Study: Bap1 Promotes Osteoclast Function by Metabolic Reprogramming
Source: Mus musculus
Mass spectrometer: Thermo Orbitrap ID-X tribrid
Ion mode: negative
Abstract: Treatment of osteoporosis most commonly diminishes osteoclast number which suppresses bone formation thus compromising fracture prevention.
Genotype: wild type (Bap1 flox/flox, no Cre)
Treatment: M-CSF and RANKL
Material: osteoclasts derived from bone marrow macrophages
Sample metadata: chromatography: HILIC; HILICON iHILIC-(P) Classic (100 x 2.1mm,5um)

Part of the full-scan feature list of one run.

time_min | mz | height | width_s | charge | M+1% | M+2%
14.02 | 121.041 | 1.7e4 | 14 | - | - | -
14.08 | 112.052 | 2.1e4 | 8 | - | - | -
14.12 | 91.030 | 1.1e4 | 19 | 1 | 9 | -
14.15 | 196.939 | 3.7e4 | 29 | - | - | -
14.15 | 128.035 | 3.0e4 | 37 | - | - | -
14.15 | 116.928 | 1.6e4 | 57 | - | - | -
14.15 | 90.971 | 5.1e3 | 128 | - | - | -
14.18 | 113.036 | 9.3e3 | 76 | - | - | -
14.18 | 133.052 | 2.3e3 | 35 | - | - | -
14.18 | 156.950 | 1.9e3 | 49 | - | - | -
14.18 | 594.807 | 1.6e3 | 14 | - | - | -
14.22 | 93.019 | 3.6e3 | 18 | - | - | -
14.22 | 396.861 | 2.3e3 | 105 | - | - | -
14.22 | 418.843 | 1.7e3 | 88 | - | - | -
14.25 | 97.041 | 1.1e4 | 72 | - | - | -
14.28 | 87.009 | 2.2e4 | 39 | - | - | -
14.28 | 112.052 | 2.0e4 | 14 | - | - | -
14.28 | 148.040 | 1.1e4 | 139 | - | - | -
14.31 | 116.072 | 1.1e4 | 39 | - | - | -
14.31 | 111.020 | 9.2e3 | 10 | - | - | -
14.35 | 91.040 | 1.8e4 | 25 | 1 | 5 | -
14.35 | 155.002 | 1.5e4 | 33 | - | - | -
14.35 | 135.045 | 1.3e4 | 57 | - | - | -
14.35 | 109.041 | 1.0e4 | 20 | - | - | -
14.35 | 68.014 | 6.3e3 | 132 | - | - | -
14.35 | 95.980 | 6.0e3 | 8 | - | - | -
14.35 | 592.832 | 1.5e3 | 18 | - | - | -
14.38 | 121.041 | 1.7e4 | 25 | - | - | -
14.41 | 98.025 | 3.6e4 | 66 | - | - | -
14.41 | 134.047 | 1.7e4 | 25 | - | - | -
14.44 | 94.993 | 3.2e4 | 70 | - | - | -
14.44 | 130.087 | 2.0e4 | 12 | - | - | -
14.44 | 112.052 | 1.9e4 | 10 | - | - | -
14.48 | 82.041 | 1.2e4 | 18 | - | - | -
14.48 | 173.496 | 4.5e3 | 51 | - | - | -
14.48 | 91.024 | 1.5e3 | 35 | - | - | -
14.48 | 177.067 | 1.5e3 | 86 | - | - | -
14.51 | 75.009 | 2.9e4 | 59 | - | - | -
14.51 | 126.905 | 1.0e4 | 43 | - | - | -
14.54 | 97.041 | 1.0e4 | 12 | - | - | -
